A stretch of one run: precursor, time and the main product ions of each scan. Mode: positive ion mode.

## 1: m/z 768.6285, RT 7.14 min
369.2315 = 3
391.3088 = 2
453.3592 = 16
469.3687 = 3
477.3554 = 8
491.3730 = 4
495.3689 = 14
497.3835 = 2
509.3772 = 4
523.4091 = 3
549.4845 = 6
575.4858 = 2
575.5063 = 3
579.5370 = 4
593.5171 = 6
627.5352 = 12
733.5907 = 12
750.6094 = 2
751.5864 = 2
751.6063 = 6
766.1329 = 3
768.6229 = 100

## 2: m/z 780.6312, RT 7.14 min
171.1007 = 1
227.1287 = 9
390.3061 = 2
391.3055 = 2
463.3389 = 1
467.3670 = 3
481.3508 = 8
483.3658 = 15
489.3572 = 6
491.3669 = 1
507.3670 = 33
509.3824 = 6
575.5022 = 19
591.4952 = 3
639.5675 = 7
745.5921 = 32
763.5706 = 1
763.6072 = 5
780.6273 = 100

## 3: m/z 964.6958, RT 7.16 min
491.3665 = 13
493.3846 = 20
519.3698 = 10
601.5231 = 14
613.4798 = 28
615.5057 = 26
617.5114 = 23
619.5192 = 12
631.4913 = 25
633.5118 = 15
787.6058 = 13
797.6411 = 11
801.6158 = 10
811.6349 = 13
829.6531 = 12
877.7155 = 13
893.6971 = 17
895.7305 = 49
911.7200 = 34
929.7241 = 53
947.7692 = 11
964.6849 = 100

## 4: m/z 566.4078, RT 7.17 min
151.0755 = 45
152.0789 = 8
153.0833 = 4
165.0884 = 6
177.0916 = 15
189.1313 = 5
191.1090 = 17
192.1068 = 4
193.1080 = 3
205.1238 = 16
206.1241 = 9
219.1390 = 5
415.3546 = 100
416.3616 = 31
417.3618 = 57

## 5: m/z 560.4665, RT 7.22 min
285.2410 = 17
286.2463 = 32
287.2492 = 20
313.2726 = 15
314.2768 = 30
315.2786 = 25
524.4756 = 9
525.4774 = 100
543.4842 = 7
560.4749 = 11

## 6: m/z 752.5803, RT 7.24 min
203.1784 = 5
269.2237 = 4
294.3167 = 5
307.2997 = 6
361.2740 = 100
392.2921 = 63
479.3349 = 4
484.2788 = 9
611.5366 = 36
734.5411 = 8

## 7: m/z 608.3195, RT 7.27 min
223.0505 = 2
224.0515 = 2
261.2213 = 3
272.2118 = 2
273.2100 = 3
279.1143 = 4
280.1205 = 5
281.1195 = 6
282.1252 = 3
311.2605 = 3
313.2748 = 12
335.2596 = 9
336.1823 = 4
337.1804 = 4
337.2734 = 4
338.1890 = 3
339.2899 = 5
552.2620 = 3
573.4864 = 54
591.4992 = 15
608.3248 = 100

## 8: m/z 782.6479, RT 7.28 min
184.0737 = 2
313.2710 = 1
367.2479 = 2
383.2428 = 3
451.3798 = 2
467.3710 = 28
481.3465 = 1
482.3558 = 2
483.3293 = 1
483.3599 = 4
491.3727 = 14
509.3802 = 19
537.4111 = 2
549.4857 = 1
575.5024 = 11
577.5195 = 2
593.5115 = 11
641.5744 = 2
747.6057 = 7
764.6221 = 2
765.6194 = 4
782.6429 = 100

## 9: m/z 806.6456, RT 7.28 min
184.0735 = 7
185.0745 = 1
227.1281 = 3
339.2885 = 2
489.3553 = 3
491.3720 = 1
493.3759 = 1
493.3910 = 2
507.3730 = 12
509.3840 = 8
515.3340 = 1
533.3922 = 1
535.4008 = 2
549.4828 = 1
575.5066 = 2
577.5228 = 2
601.5114 = 6
695.3091 = 1
771.6108 = 19
789.5974 = 2
789.6314 = 6
806.6526 = 100

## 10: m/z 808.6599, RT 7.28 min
184.0741 = 2
265.2548 = 1
339.2895 = 1
367.2496 = 1
383.2368 = 2
477.3891 = 1
491.3707 = 8
493.3859 = 34
495.4060 = 5
507.3655 = 9
509.3812 = 15
535.3904 = 2
549.4890 = 2
573.4620 = 2
575.4991 = 2
577.5233 = 2
601.5153 = 9
619.5278 = 19
755.6114 = 2
773.6281 = 9
791.6331 = 15
808.6595 = 100

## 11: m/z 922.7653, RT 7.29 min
467.3716 = 8
491.3813 = 6
507.4016 = 5
531.4046 = 8
575.5020 = 15
589.4758 = 11
591.4953 = 10
592.5025 = 6
607.4885 = 6
613.4777 = 21
630.4844 = 11
631.4879 = 26
745.5942 = 10
755.6168 = 16
769.6210 = 5
769.6487 = 6
787.6373 = 13
851.7068 = 18
869.7161 = 88
887.7224 = 74
905.7370 = 6
922.7572 = 100

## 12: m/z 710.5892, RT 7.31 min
257.2111 = 2
387.2901 = 2
411.3112 = 21
437.3097 = 3
437.3329 = 3
439.3375 = 11
465.3568 = 18
467.3712 = 9
487.3786 = 5
493.3878 = 23
519.4346 = 12
521.4591 = 27
549.4901 = 2
563.4657 = 2
575.5151 = 2
577.4856 = 3
653.2164 = 2
669.2130 = 2
675.5267 = 2
675.5670 = 2
693.5491 = 12
710.5870 = 100

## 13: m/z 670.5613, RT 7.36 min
104.0731 = 3
313.2723 = 6
353.2686 = 10
379.2790 = 3
381.2990 = 10
397.2954 = 27
399.3105 = 5
425.3314 = 15
523.4732 = 38
549.4890 = 72
551.4950 = 17
653.4381 = 2
670.5555 = 100

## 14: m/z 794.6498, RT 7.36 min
227.1272 = 1
239.1256 = 3
339.2879 = 2
477.3561 = 2
493.3513 = 2
495.3675 = 19
503.3743 = 8
509.3796 = 3
521.3818 = 17
523.3979 = 8
549.4139 = 2
549.4835 = 6
551.4982 = 3
575.5016 = 5
577.5203 = 4
589.5130 = 5
653.5511 = 2
735.5174 = 3
759.6068 = 35
777.6222 = 9
792.1122 = 1
794.6383 = 100

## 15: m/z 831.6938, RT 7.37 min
124.9986 = 1
184.0734 = 23
465.3431 = 1
533.3666 = 1
574.4854 = 1
646.5802 = 1
741.5707 = 1
771.5938 = 1
773.6218 = 1
785.6116 = 1
796.6121 = 2
813.6318 = 1
813.6633 = 1
813.7063 = 1
814.6215 = 3
829.0792 = 1
829.6036 = 1
831.6884 = 100

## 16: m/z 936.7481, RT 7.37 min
293.2108 = 4
467.3696 = 1
493.3842 = 1
505.3829 = 1
507.3655 = 2
545.3792 = 2
573.4827 = 1
575.5016 = 5
577.5155 = 1
589.4833 = 3
591.4974 = 9
605.4719 = 16
627.4566 = 1
629.4750 = 11
645.4683 = 6
761.5947 = 2
867.7088 = 3
883.6777 = 2
883.7163 = 3
885.7164 = 4
901.7020 = 4
936.7436 = 100

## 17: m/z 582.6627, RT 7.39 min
59.0648 = 8
165.0913 = 44
263.2343 = 13
285.2432 = 26
311.2563 = 29
313.2679 = 7
337.2728 = 36
339.2920 = 4
429.3710 = 12
465.4805 = 7
515.4829 = 3
537.5361 = 12
547.4720 = 100
553.4631 = 7
565.4866 = 20
565.5381 = 7

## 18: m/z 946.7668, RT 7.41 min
277.2159 = 3
293.2110 = 4
491.3690 = 3
531.4091 = 3
601.5208 = 14
615.4952 = 18
617.5096 = 19
627.4608 = 3
629.4758 = 42
631.4925 = 24
647.4861 = 2
787.6060 = 9
829.6638 = 3
875.7083 = 3
893.7191 = 15
911.7292 = 67
928.7087 = 3
929.7312 = 6
946.7640 = 100

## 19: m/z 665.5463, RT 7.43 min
59.0648 = 20
219.1760 = 5
293.1785 = 8
301.1502 = 9
321.2094 = 7
383.1409 = 9
384.1430 = 10
440.2082 = 19
441.2116 = 10
496.2705 = 41
497.2714 = 67
551.3245 = 6
552.3313 = 36
553.3317 = 93
605.4537 = 18
608.3999 = 15
609.3984 = 100
630.5294 = 11
647.5677 = 7
648.5420 = 10

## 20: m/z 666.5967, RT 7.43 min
59.0639 = 27
74.0990 = 31
100.1139 = 24
385.2715 = 85
441.1991 = 13
442.2192 = 8
496.2637 = 11
497.2698 = 16
498.2702 = 32
551.4994 = 19
553.3299 = 24
554.3296 = 18
554.3495 = 18
606.4396 = 12
607.5762 = 11
609.3862 = 13
610.3933 = 55
621.2979 = 8
631.5493 = 28
649.4974 = 14
649.5229 = 19
666.6021 = 100

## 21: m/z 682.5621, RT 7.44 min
496.2672 = 9
497.2700 = 12
549.4869 = 5
552.3320 = 8
553.3317 = 17
608.3925 = 6
609.3958 = 28
665.4583 = 100
682.5583 = 9

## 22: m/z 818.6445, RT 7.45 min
209.1194 = 2
491.4002 = 3
519.3652 = 23
521.3773 = 3
545.3814 = 3
547.3950 = 21
547.4645 = 2
575.5002 = 21
601.5162 = 6
633.5782 = 69
765.5880 = 2
783.6114 = 6
800.6516 = 3
801.6009 = 4
801.6248 = 4
818.6423 = 100

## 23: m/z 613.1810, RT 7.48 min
312.2621 = 5
313.2720 = 22
314.2765 = 37
315.2805 = 27
316.2809 = 4
337.2714 = 14
338.2766 = 33
339.2798 = 33
340.2881 = 9
341.2958 = 3
576.5026 = 4
577.5081 = 100
578.5113 = 32
595.5193 = 7
596.5218 = 3
613.1807 = 4

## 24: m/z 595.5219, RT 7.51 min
245.2279 = 3
263.2397 = 9
264.2405 = 3
265.2561 = 4
313.2749 = 16
314.2780 = 20
315.2776 = 20
337.2766 = 9
338.2752 = 15
339.2809 = 18
340.2994 = 5
341.2999 = 5
560.5223 = 3
577.5038 = 100
577.5527 = 5
578.5165 = 3
595.5134 = 52

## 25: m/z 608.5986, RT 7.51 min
261.2142 = 7
282.2848 = 11
311.2539 = 18
327.0803 = 8
328.0779 = 9
335.2584 = 11
337.2758 = 13
370.3390 = 10
383.1366 = 6
384.1405 = 14
439.2136 = 8
440.2085 = 28
495.2603 = 29
496.2644 = 89
496.2877 = 18
520.5090 = 51
538.5103 = 4
551.3329 = 11
552.3317 = 100
573.4842 = 35
575.5071 = 15
591.4959 = 7

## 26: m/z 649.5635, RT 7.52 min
135.1228 = 10
290.2625 = 11
299.2520 = 21
325.2774 = 15
326.2748 = 12
336.2616 = 14
337.2776 = 10
338.2814 = 16
352.2905 = 30
354.3009 = 12
354.3248 = 7
390.2697 = 8
407.3243 = 8
425.3572 = 19
426.3726 = 14
434.3820 = 11
465.3829 = 11
466.4001 = 30
614.5197 = 100
614.5502 = 15
631.6118 = 28
632.5291 = 78

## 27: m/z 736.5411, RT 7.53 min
74.0996 = 6
437.3254 = 41
439.3407 = 68
463.3101 = 10
463.3433 = 11
465.3546 = 67
491.3724 = 100
493.3874 = 23
519.4036 = 8
521.4542 = 9
547.4695 = 97
551.5148 = 3
575.5015 = 31
577.5096 = 3
701.5743 = 7
719.5718 = 17
734.2488 = 3
736.5350 = 42

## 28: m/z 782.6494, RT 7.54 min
171.1019 = 3
227.1283 = 20
390.3078 = 3
481.3510 = 2
483.3671 = 40
491.3719 = 19
509.3823 = 69
577.5173 = 41
641.5787 = 3
747.6095 = 58
765.6175 = 6
782.6440 = 100

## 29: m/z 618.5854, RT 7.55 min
224.2428 = 4
234.2245 = 5
236.2396 = 24
254.2505 = 6
262.2506 = 10
264.2654 = 11
280.2626 = 3
282.2778 = 5
337.2747 = 12
359.2559 = 7
360.2628 = 11
361.2611 = 11
570.5674 = 5
582.5596 = 10
600.5685 = 100

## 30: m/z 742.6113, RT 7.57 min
184.0758 = 5
215.1245 = 2
285.2430 = 3
311.2583 = 2
313.2731 = 7
409.2995 = 8
411.3156 = 3
443.3330 = 2
453.3572 = 5
469.3488 = 11
471.3676 = 4
497.3644 = 4
497.4044 = 2
549.4877 = 35
551.5118 = 3
565.5021 = 2
579.5306 = 4
601.5341 = 2
627.5295 = 11
707.5173 = 2
707.5811 = 16
742.6089 = 100

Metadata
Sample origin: Homo sapiens
Dose: 1 uM
Material: white adipose tissue
Method: positive ion mode
Time: 7 days
Dataset: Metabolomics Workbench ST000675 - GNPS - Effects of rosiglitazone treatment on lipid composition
